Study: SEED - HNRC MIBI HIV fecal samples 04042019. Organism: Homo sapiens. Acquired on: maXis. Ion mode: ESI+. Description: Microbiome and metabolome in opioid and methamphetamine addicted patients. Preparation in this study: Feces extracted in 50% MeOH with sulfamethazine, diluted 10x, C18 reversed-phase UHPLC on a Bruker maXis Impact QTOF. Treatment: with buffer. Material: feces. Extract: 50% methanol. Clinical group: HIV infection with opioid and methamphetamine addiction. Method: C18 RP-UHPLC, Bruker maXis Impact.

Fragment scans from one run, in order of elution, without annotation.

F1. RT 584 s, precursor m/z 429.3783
149.100 (10)
163.115 (17)
165.094 (100)
166.098 (12)
175.115 (5)
177.094 (19)
191.110 (15)
201.132 (5)
205.125 (14)
219.142 (9)
429.377 (17)

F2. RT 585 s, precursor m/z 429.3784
135.083 (4)
137.100 (5)
149.099 (11)
163.115 (18)
165.094 (100)
166.097 (13)
175.115 (6)
177.094 (18)
191.110 (19)
205.126 (15)
219.141 (7)
233.157 (5)
429.378 (12)

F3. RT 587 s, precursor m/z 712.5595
158.084 (7)
161.135 (5)
201.167 (6)
211.153 (4)
215.184 (11)
229.163 (6)
304.194 (4)
318.209 (4)
321.262 (14)
339.273 (33)
340.276 (8)
414.306 (100)
415.310 (30)
416.313 (5)
454.298 (4)
710.539 (6)

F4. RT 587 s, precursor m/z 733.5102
187.011 (1)
215.187 (1)
305.197 (1)
310.319 (1)
339.273 (1)
340.279 (1)
355.268 (1)
357.280 (1)
414.304 (3)
415.310 (2)
416.317 (1)
436.285 (2)
452.282 (1)
454.301 (8)
455.300 (2)
476.278 (2)
619.423 (1)
659.507 (5)
660.509 (2)
695.467 (1)
716.529 (4)
717.538 (1)
718.545 (1)
730.510 (1)
731.096 (1)
731.501 (2)
731.820 (2)
733.510 (100)

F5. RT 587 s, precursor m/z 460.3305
149.065 (3)
177.096 (1)
180.013 (4)
376.234 (2)
457.314 (2)
457.386 (1)
458.319 (1)
458.371 (2)
460.330 (100)

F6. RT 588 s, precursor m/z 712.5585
135.120 (5)
147.120 (4)
158.084 (10)
161.135 (7)
175.151 (4)
201.166 (7)
211.152 (8)
215.183 (12)
225.167 (4)
229.162 (8)
229.199 (6)
243.178 (5)
243.214 (4)
252.163 (4)
304.195 (6)
321.262 (16)
322.267 (5)
339.273 (39)
340.277 (10)
414.305 (100)
415.309 (34)
416.312 (5)
710.537 (7)

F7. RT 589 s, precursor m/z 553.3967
263.203 (4)
313.185 (100)
314.189 (19)
315.183 (5)
550.630 (5)
553.396 (56)

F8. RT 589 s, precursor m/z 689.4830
107.089 (1)
121.105 (1)
177.130 (1)
201.167 (1)
213.166 (1)
215.184 (2)
229.162 (1)
278.190 (1)
287.202 (1)
313.182 (1)
318.217 (1)
321.261 (2)
322.265 (1)
339.274 (4)
340.275 (1)
357.287 (1)
414.246 (1)
414.304 (9)
415.306 (2)
553.392 (1)
577.359 (1)
656.477 (2)
657.469 (1)
686.486 (5)
687.419 (1)
687.488 (1)
687.809 (1)
689.483 (100)

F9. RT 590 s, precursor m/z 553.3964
263.202 (6)
313.185 (100)
314.188 (18)
315.184 (5)
553.396 (47)

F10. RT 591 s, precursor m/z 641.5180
97.104 (6)
106.051 (13)
145.063 (51)
163.074 (15)
237.225 (100)
238.229 (20)
266.252 (43)
267.254 (7)
294.246 (58)
295.249 (14)
308.266 (4)
312.258 (19)
313.260 (5)
381.279 (27)
382.283 (6)
399.291 (18)
603.442 (4)
605.462 (6)
623.511 (5)
639.587 (8)

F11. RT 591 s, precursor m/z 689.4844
107.088 (1)
147.119 (1)
175.152 (1)
211.151 (1)
229.158 (1)
313.184 (2)
339.271 (5)
357.290 (1)
377.341 (1)
413.246 (3)
414.304 (9)
415.306 (2)
416.317 (2)
447.277 (1)
483.365 (1)
505.380 (1)
553.397 (4)
625.427 (1)
629.481 (2)
631.494 (2)
655.472 (3)
656.474 (6)
686.374 (2)
686.487 (8)
686.962 (2)
687.470 (4)
687.800 (5)
689.484 (100)

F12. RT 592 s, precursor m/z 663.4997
128.034 (2)
261.185 (1)
277.221 (1)
334.238 (2)
335.243 (1)
357.286 (1)
403.263 (1)
421.273 (11)
422.278 (2)
423.282 (1)
435.293 (1)
530.461 (1)
558.462 (1)
559.458 (1)
576.467 (11)
577.470 (5)
578.482 (1)
601.506 (3)
602.506 (1)
627.438 (1)
628.449 (1)
629.485 (2)
645.488 (3)
646.505 (1)
660.443 (1)
660.543 (1)
661.495 (1)
663.499 (100)

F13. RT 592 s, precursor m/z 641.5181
106.053 (18)
123.119 (4)
143.050 (6)
145.064 (51)
163.072 (15)
237.225 (100)
238.229 (19)
238.260 (4)
251.238 (5)
266.252 (53)
267.256 (10)
280.269 (4)
284.260 (5)
294.245 (54)
295.251 (14)
312.258 (21)
313.260 (5)
381.281 (35)
382.280 (9)
399.289 (17)
400.296 (6)
413.305 (4)
603.449 (16)
604.447 (5)
605.460 (11)
606.453 (6)
623.515 (5)
639.586 (7)

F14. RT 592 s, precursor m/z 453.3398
187.040 (100)
188.043 (10)
450.298 (6)
453.339 (13)

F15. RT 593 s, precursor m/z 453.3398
187.040 (100)
188.043 (10)
453.340 (11)

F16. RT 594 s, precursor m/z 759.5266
476.280 (2)
699.498 (1)
721.483 (3)
722.486 (2)
723.497 (1)
756.528 (3)
757.479 (20)
759.526 (100)

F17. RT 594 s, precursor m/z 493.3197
187.040 (73)
188.043 (4)
453.340 (17)
454.343 (7)
491.342 (3)
493.320 (100)

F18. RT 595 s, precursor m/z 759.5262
419.260 (3)
721.482 (4)
722.489 (2)
723.498 (3)
756.522 (13)
756.811 (2)
757.479 (47)
759.526 (100)

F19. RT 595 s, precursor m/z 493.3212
187.040 (37)
188.044 (4)
205.047 (2)
453.341 (14)
454.342 (4)
491.336 (2)
493.320 (100)

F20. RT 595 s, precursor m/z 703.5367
123.120 (6)
135.122 (9)
145.105 (6)
147.121 (6)
149.136 (9)
161.135 (9)
163.151 (8)
177.166 (6)
187.151 (7)
203.184 (7)
215.182 (10)
221.160 (6)
247.173 (8)
309.261 (7)
311.279 (8)
321.261 (7)
329.252 (32)
330.254 (9)
331.266 (9)
339.274 (10)
355.269 (7)
357.282 (100)
358.288 (24)
397.282 (12)
700.505 (12)
701.445 (13)
701.481 (14)
701.517 (17)

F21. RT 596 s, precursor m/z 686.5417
119.088 (6)
135.121 (6)
145.104 (20)
147.121 (11)
149.136 (16)
161.137 (8)
163.150 (9)
199.151 (12)
201.170 (9)
213.169 (9)
215.183 (18)
227.146 (14)
227.183 (6)
245.158 (24)
255.177 (8)
309.262 (100)
310.266 (25)
319.247 (18)
337.257 (58)
338.261 (18)
355.268 (97)
356.272 (24)
357.281 (28)
358.288 (6)
412.290 (24)
413.295 (8)
430.300 (53)
431.305 (19)

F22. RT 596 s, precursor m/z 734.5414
321.264 (1)
339.274 (1)
361.236 (1)
414.306 (3)
452.283 (2)
453.290 (1)
454.297 (3)
458.273 (1)
569.390 (1)
659.513 (1)
731.512 (3)
732.513 (1)
734.541 (100)

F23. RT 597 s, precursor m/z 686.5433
145.104 (24)
147.119 (11)
149.135 (14)
159.121 (8)
161.136 (12)
163.151 (8)
199.153 (10)
201.168 (9)
215.183 (15)
227.148 (17)
245.157 (19)
259.172 (8)
309.262 (83)
310.266 (22)
319.248 (13)
320.252 (7)
337.258 (53)
338.262 (7)
355.268 (100)
356.271 (25)
357.283 (39)
358.291 (6)
412.291 (19)
413.294 (6)
430.302 (48)
431.301 (8)
629.476 (7)
684.487 (7)

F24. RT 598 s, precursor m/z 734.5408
80.951 (1)
109.101 (1)
158.085 (1)
268.306 (1)
321.263 (1)
339.268 (1)
414.306 (5)
419.258 (1)
436.290 (1)
452.284 (2)
453.289 (1)
454.298 (2)
455.301 (1)
458.268 (1)
459.276 (1)
476.278 (1)
659.517 (1)
660.517 (1)
661.514 (1)
675.502 (1)
697.488 (5)
698.488 (3)
699.504 (1)
718.541 (1)
731.453 (1)
731.521 (3)
732.522 (3)
734.541 (100)

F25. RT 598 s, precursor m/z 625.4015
477.995 (5)
540.014 (11)
558.022 (4)
622.036 (100)
623.038 (26)
625.400 (29)

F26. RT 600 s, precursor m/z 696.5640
135.119 (4)
147.119 (5)
149.135 (6)
158.084 (13)
161.135 (5)
175.151 (4)
201.167 (12)
215.182 (12)
229.199 (5)
243.179 (6)
304.195 (4)
318.209 (5)
321.262 (14)
339.273 (26)
340.277 (9)
414.306 (100)
415.308 (30)
416.311 (4)
669.486 (10)

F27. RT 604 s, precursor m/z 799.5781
269.251 (1)
307.265 (1)
308.270 (1)
799.579 (100)

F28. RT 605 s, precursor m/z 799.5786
269.253 (1)
307.268 (1)
308.270 (1)
714.468 (1)
739.536 (1)
796.557 (1)
797.526 (1)
797.623 (1)
799.579 (100)

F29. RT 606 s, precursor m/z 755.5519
269.250 (1)
697.487 (1)
698.489 (1)
699.497 (1)
717.514 (1)
755.552 (100)

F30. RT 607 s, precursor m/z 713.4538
269.250 (4)
337.254 (3)
355.267 (3)
497.285 (3)
710.541 (2)
711.526 (56)
713.452 (100)
